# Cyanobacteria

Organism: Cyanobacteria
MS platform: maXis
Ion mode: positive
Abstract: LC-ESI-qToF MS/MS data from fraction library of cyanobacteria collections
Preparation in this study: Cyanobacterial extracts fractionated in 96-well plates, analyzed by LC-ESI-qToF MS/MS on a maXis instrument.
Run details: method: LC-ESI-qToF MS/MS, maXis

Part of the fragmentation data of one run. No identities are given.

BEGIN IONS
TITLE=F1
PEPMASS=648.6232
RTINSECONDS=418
132.9896 792
133.0998 740
238.9404 672
242.9219 861
246.1457 689
249.1049 757
263.1352 757
278.2798 672
288.9158 672
320.1560 689
322.1352 809
330.1635 809
336.2259 861
339.1880 655
351.3117 706
391.1018 706
468.8963 844
483.2589 689
492.0085 689
513.2607 706
551.5110 689
576.2994 792
592.4962 999
617.3680 689
622.6898 723
628.4882 879
630.1256 723
645.2864 757
END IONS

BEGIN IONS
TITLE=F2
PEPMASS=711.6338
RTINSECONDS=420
215.1502 427
226.9511 456
235.2090 504
278.8915 456
282.1110 368
306.8913 398
313.8643 388
321.2257 417
358.2164 378
392.1305 368
409.0687 427
538.1168 475
572.8567 446
575.1308 446
581.3275 378
622.1549 349
640.4189 359
647.4936 378
674.3040 378
686.3038 368
702.4121 446
707.4869 417
708.3628 398
708.4477 388
708.4927 999
709.3751 378
709.4373 378
709.5189 378
END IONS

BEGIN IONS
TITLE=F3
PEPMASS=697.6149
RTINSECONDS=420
97.0795 494
104.0247 746
149.0259 482
158.9641 436
220.9300 436
236.9090 724
261.2540 471
265.1474 436
288.9164 999
301.2180 528
368.2704 436
370.2206 769
373.1978 482
391.1853 631
394.1388 494
420.8769 459
424.8790 436
492.8632 666
534.8536 448
579.3477 528
623.1182 436
626.6750 528
639.3517 459
664.4625 643
668.3334 597
674.9138 517
690.8102 425
695.3644 643
END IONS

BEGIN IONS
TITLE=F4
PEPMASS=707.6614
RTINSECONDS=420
206.0569 925
220.9329 999
226.9451 832
226.9841 832
228.9581 925
229.1452 759
253.1766 740
313.2805 851
314.2769 740
330.2438 962
333.2557 925
339.0385 703
371.1784 888
378.1114 832
407.3078 740
443.8813 925
453.5172 777
465.3491 795
481.0446 795
502.8692 777
522.0497 832
523.2735 740
528.7502 777
570.8200 814
589.9185 721
618.5220 795
621.4106 740
640.0765 814
END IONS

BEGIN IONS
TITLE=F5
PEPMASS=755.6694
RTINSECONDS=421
76.9609 464
94.0680 505
129.1149 464
163.1129 505
199.0952 474
216.0529 443
245.1354 464
277.0962 495
278.1738 433
326.0080 464
331.9779 526
344.1651 536
486.2914 618
502.1772 556
594.1061 433
595.0522 484
628.0001 505
632.0909 587
659.4726 453
660.9298 567
679.5998 474
710.8114 495
713.4028 433
719.4695 423
751.5338 629
751.6008 443
752.5173 526
753.5276 999
END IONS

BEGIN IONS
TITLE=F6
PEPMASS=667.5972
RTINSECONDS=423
176.1336 161
192.1124 196
206.1536 177
220.9384 196
317.1083 161
317.2465 165
345.2103 161
365.1715 146
392.3070 246
448.2429 173
490.6983 173
516.2902 150
521.2214 165
553.2275 196
556.8138 146
558.1576 169
563.1616 154
570.8140 165
650.4781 207
650.7268 150
654.2443 158
660.4841 173
663.4626 177
664.4670 999
665.3618 184
665.4572 223
665.5363 146
665.8495 173
END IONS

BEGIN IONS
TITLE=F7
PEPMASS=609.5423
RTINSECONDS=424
127.0407 876
149.1302 841
226.9572 718
261.1281 806
262.0873 718
270.9756 789
292.9040 876
295.1869 929
312.9126 736
347.1580 911
349.1705 753
369.1334 736
509.2610 736
515.2737 806
516.9192 806
527.3181 823
537.1562 718
545.5923 806
547.3041 718
548.7949 753
550.1149 789
566.8467 823
592.7969 806
603.2595 736
604.9273 929
606.9244 859
607.3091 771
607.6663 999
END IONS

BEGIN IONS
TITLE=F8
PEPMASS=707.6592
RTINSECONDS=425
127.0766 381
183.1857 400
192.0298 381
226.9462 999
279.1270 400
313.1239 427
354.8042 381
387.1374 472
427.0551 409
447.1415 372
448.2432 436
450.0524 381
452.3434 400
490.8524 409
524.2017 454
569.3984 409
584.1272 445
590.1641 372
597.3259 581
645.4131 472
658.3893 400
658.9128 400
660.4180 372
676.7907 381
678.3083 372
688.4053 372
704.4694 645
705.1630 472
END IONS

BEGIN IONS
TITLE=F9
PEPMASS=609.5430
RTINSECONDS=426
123.0774 741
135.0513 758
152.0630 689
243.0151 792
250.0985 706
268.9648 827
271.0510 741
297.6914 792
303.1375 792
313.2789 827
327.9330 706
340.1895 723
351.1963 758
368.2279 723
394.8694 861
404.9278 827
473.2242 689
473.4710 741
530.7280 861
556.7908 981
566.1315 723
571.8561 723
577.3116 758
577.8154 999
579.3516 758
589.2412 723
604.8931 741
607.3885 706
END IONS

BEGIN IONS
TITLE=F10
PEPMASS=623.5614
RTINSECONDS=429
109.1002 228
158.9640 222
179.1469 244
181.0483 261
190.0881 250
226.9500 383
311.2490 283
323.2439 311
326.1627 272
402.1912 228
416.9342 272
420.2483 255
493.7405 228
502.2132 278
543.9440 228
545.3957 999
556.8101 283
556.8759 261
586.2652 239
603.4279 255
608.4669 233
619.8933 244
620.4383 994
620.8510 239
621.2567 466
621.3445 305
621.4478 389
621.8340 494
END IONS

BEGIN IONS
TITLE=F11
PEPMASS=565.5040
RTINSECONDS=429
165.0246 654
173.0497 872
189.0415 690
197.0285 800
203.1052 781
226.9510 672
264.0888 890
288.9197 781
289.9150 781
290.0641 763
298.1588 836
311.2466 818
315.2900 854
358.9020 690
371.1744 836
384.2224 690
439.1813 672
448.2268 781
467.5407 690
475.2181 818
509.3244 763
520.8271 763
527.3370 672
534.6600 963
537.3137 945
542.3209 981
562.3034 999
562.8604 800
END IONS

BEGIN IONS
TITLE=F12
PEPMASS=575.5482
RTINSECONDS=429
107.9662 655
163.9629 671
215.0859 704
217.1454 802
220.9506 884
221.1429 819
226.9540 704
286.9578 753
297.3245 688
311.2888 753
324.8917 639
356.9030 802
373.1476 737
390.8546 852
422.4540 786
435.6769 655
438.2851 753
438.8686 819
457.2050 999
466.9213 639
475.3439 753
489.3331 802
489.7866 655
526.3504 655
527.6661 802
530.3023 802
560.7944 933
573.3423 671
END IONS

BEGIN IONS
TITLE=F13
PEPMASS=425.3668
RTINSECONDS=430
105.0705 436
131.0921 473
158.9968 353
201.1618 330
226.9482 338
242.1570 323
242.9814 383
271.8351 353
273.2246 338
278.8019 406
281.0158 353
281.9741 323
286.2540 360
288.9213 999
292.9114 346
295.1943 375
297.0983 330
313.2679 826
337.2163 391
356.9033 368
362.2123 330
374.2289 420
383.1625 420
387.2791 398
396.2237 473
404.2855 360
405.2343 706
423.7151 346
END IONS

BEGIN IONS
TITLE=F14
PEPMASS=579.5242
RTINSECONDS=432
97.0618 246
135.0493 212
155.0617 212
186.9541 217
232.1062 320
286.3210 222
288.9297 251
308.9618 217
311.0992 251
362.9281 212
370.6608 222
375.1452 212
385.1825 222
394.2768 246
447.9108 241
449.0444 266
493.6564 222
501.3747 999
502.3814 419
505.5364 251
511.1897 266
515.1003 251
542.2049 256
576.4169 886
576.8927 236
577.3081 527
577.4124 468
577.8497 389
END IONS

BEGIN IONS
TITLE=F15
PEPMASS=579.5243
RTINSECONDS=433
194.1286 189
200.1017 146
217.0691 137
225.1797 150
226.9527 163
235.1312 185
264.1210 160
271.1887 150
335.0487 133
372.3329 195
381.2207 133
410.3734 133
465.1082 202
471.1532 176
471.4858 140
501.3756 570
502.3790 169
511.2621 153
512.2880 140
526.5099 143
533.0413 179
547.3417 160
554.2864 137
576.4178 999
577.3044 293
577.3541 287
577.4129 273
577.7997 143
END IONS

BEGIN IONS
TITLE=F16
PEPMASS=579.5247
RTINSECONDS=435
158.9617 318
177.1179 331
232.0974 291
238.1082 291
336.2596 291
340.1718 311
375.9632 291
378.0342 298
397.4208 331
441.1481 298
447.3513 298
448.3789 291
465.3680 284
479.4357 331
493.7985 284
501.3775 999
502.3782 543
502.4349 456
504.2404 390
511.2650 556
515.7265 304
529.2036 284
531.1509 404
537.2450 304
568.3981 291
575.4090 304
576.4276 377
577.4100 443
END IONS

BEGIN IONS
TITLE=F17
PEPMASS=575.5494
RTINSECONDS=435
107.9663 741
127.0387 879
165.0913 793
207.0952 862
215.1912 775
216.0181 999
262.1780 827
262.9293 706
287.1439 810
305.1544 689
312.2589 862
318.8585 879
347.8227 741
403.2281 810
412.0810 758
448.1851 810
465.2444 741
475.4875 896
480.4035 689
502.7624 672
503.8026 689
507.2342 724
507.9471 741
511.2893 775
519.7972 706
529.3776 793
535.3234 724
543.3738 982
END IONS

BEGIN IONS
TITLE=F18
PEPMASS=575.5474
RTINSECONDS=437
116.9738 890
132.9853 796
183.0056 718
214.1157 937
234.1878 593
236.9243 921
274.1463 671
290.2303 843
291.2313 609
303.2141 640
304.8866 765
305.1612 593
352.2492 593
366.2987 609
376.8626 671
381.1317 890
392.8677 609
465.2375 999
469.3499 687
472.2514 718
488.9768 640
513.1627 718
528.8280 687
557.0874 765
557.4073 656
558.4221 609
572.4186 625
573.3842 765
END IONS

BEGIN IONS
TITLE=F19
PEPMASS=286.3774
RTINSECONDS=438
51.0032 247
96.9893 253
107.9662 335
115.0575 266
121.0986 278
167.0734 228
172.0589 310
174.1298 228
184.9028 221
206.8573 297
211.2479 253
213.8037 253
213.9637 424
220.9383 449
227.0559 247
238.1908 253
246.1772 272
256.1551 373
257.1115 221
262.9548 240
263.0936 329
266.1461 259
266.2825 228
268.2965 310
275.1486 341
284.2988 651
284.3295 999
END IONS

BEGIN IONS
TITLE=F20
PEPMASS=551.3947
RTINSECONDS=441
194.9312 389
224.9266 432
234.9562 347
287.1473 347
288.9154 356
301.1668 364
328.9041 423
337.9883 364
352.1714 356
381.7115 364
399.1852 381
412.8575 474
452.8657 356
463.2062 584
467.1718 398
474.3346 389
484.4821 372
485.2095 677
488.7181 356
504.8400 406
517.1201 466
523.2736 389
547.2222 356
547.4131 372
548.3263 948
548.6989 423
549.3472 999
549.8555 356
END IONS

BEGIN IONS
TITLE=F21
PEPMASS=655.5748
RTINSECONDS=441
219.0944 713
226.9535 623
252.9840 519
291.0451 597
315.1883 713
336.9063 480
347.2037 480
368.8938 597
374.2179 519
396.1015 506
417.0855 545
419.2382 519
441.2824 571
475.2799 506
509.3256 519
528.2169 545
533.2037 506
566.2376 545
566.8896 532
587.3560 493
593.2932 571
607.1583 597
611.4859 506
634.4263 506
637.4373 545
639.3881 648
653.3107 506
653.4221 999
END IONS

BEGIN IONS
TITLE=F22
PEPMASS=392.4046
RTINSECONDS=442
108.0429 220
125.1327 210
149.0187 370
150.0261 240
164.1034 215
177.1258 205
178.0806 225
196.1442 230
209.0471 230
220.1684 454
221.1746 999
222.1866 210
236.1551 255
238.1758 470
250.1773 574
256.9087 265
280.1625 235
287.2987 315
291.1688 330
307.9172 300
325.2185 215
329.6764 215
352.8098 295
362.1821 280
374.3074 484
375.2953 215
375.7510 300
390.2532 235
END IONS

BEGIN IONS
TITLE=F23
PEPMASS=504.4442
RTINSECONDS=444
99.0464 650
149.0553 550
250.1276 562
287.1541 612
330.2372 599
333.6888 575
334.1979 575
337.2570 587
342.8605 562
349.7222 637
367.2751 687
369.0735 624
384.7618 624
409.2064 662
410.6850 624
434.2295 662
443.9954 799
463.3303 749
464.5347 637
467.7871 650
480.7706 587
493.3380 999
493.8434 699
494.3388 674
501.3695 637
502.3096 562
502.3725 874
502.8478 650
END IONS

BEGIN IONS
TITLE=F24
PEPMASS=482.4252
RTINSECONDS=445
90.9733 494
107.0483 494
133.1056 538
157.0882 472
199.1266 582
210.1046 582
217.1576 582
221.1357 516
261.2255 637
282.9778 527
286.2880 571
294.1562 669
329.1856 648
368.2138 571
385.2733 516
386.2230 692
388.2162 483
403.2543 549
409.1258 549
438.2861 582
443.2577 461
454.1412 571
464.8091 483
468.4328 538
471.3215 999
471.8112 560
479.1967 472
479.8329 505
END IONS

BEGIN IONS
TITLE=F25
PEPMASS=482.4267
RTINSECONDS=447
114.0290 516
144.0805 623
202.0434 473
215.1420 526
231.0982 602
232.1218 559
271.0320 516
287.1437 516
389.0750 569
402.9264 473
411.2252 516
411.2898 516
416.2808 537
419.2418 473
441.3364 505
443.3159 505
445.1950 591
447.9915 526
450.1929 537
460.1271 526
460.2893 537
464.8560 516
466.7285 537
471.3178 913
471.8065 602
479.3025 784
479.8352 602
480.3119 999
END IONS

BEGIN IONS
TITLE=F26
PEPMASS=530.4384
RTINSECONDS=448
54.9968 451
133.0911 451
158.9568 471
163.0879 471
221.1328 490
243.1245 519
276.1626 461
279.0116 490
282.2752 490
284.1439 480
299.1912 557
309.2144 605
340.8699 509
355.1203 624
381.1946 490
396.8820 471
430.1917 519
456.7462 451
460.2982 500
464.3116 538
469.1179 557
483.2931 692
487.2674 500
508.0329 500
526.8265 490
527.2650 567
527.3793 500
527.8355 999
END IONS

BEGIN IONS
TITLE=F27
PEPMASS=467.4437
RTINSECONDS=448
152.1101 459
161.0764 510
203.0631 500
214.0254 418
220.2122 367
224.9892 398
242.2750 683
281.1330 540
281.9844 449
295.2904 388
300.0730 438
318.6600 408
335.1225 357
365.1083 388
368.1565 357
371.2557 489
378.1430 510
378.2050 398
399.8290 367
408.0880 428
409.3472 377
436.4258 449
458.3322 459
462.4439 540
464.2737 408
465.2426 428
465.2765 449
465.3171 999
END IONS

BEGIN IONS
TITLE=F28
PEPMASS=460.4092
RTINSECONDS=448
82.8879 882
90.9733 602
137.1343 617
159.1174 646
203.1766 514
246.9590 514
254.1469 632
286.2039 588
308.7282 749
314.1398 690
322.2900 661
331.2577 543
362.2469 823
366.7985 999
382.7113 646
420.8001 602
439.2740 646
441.7089 646
444.0792 558
445.2919 558
449.3132 705
449.8175 588
450.8183 661
457.2847 602
457.3477 823
458.3236 588
458.3790 617
458.8989 588
END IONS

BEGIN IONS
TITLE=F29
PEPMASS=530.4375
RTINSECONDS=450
130.0665 381
144.0756 381
178.1134 366
199.1246 431
213.0829 331
232.1277 395
233.0928 345
243.1179 424
274.9146 374
287.1840 338
378.2470 446
420.7383 438
452.5220 345
456.2571 948
456.8033 366
457.2713 381
460.2984 589
465.2633 489
484.2843 331
487.2492 618
501.7366 359
505.7876 331
519.3027 331
522.8322 338
527.3055 410
527.3482 453
527.8352 985
528.3317 999
END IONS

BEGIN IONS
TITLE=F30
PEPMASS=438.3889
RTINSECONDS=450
149.0163 411
155.0966 435
183.0594 446
241.2134 435
279.2572 564
309.1903 517
329.1815 611
361.1111 411
380.1884 552
398.1947 623
399.1841 494
417.7354 623
435.2747 999
436.1854 517
436.2732 376
436.7787 470
END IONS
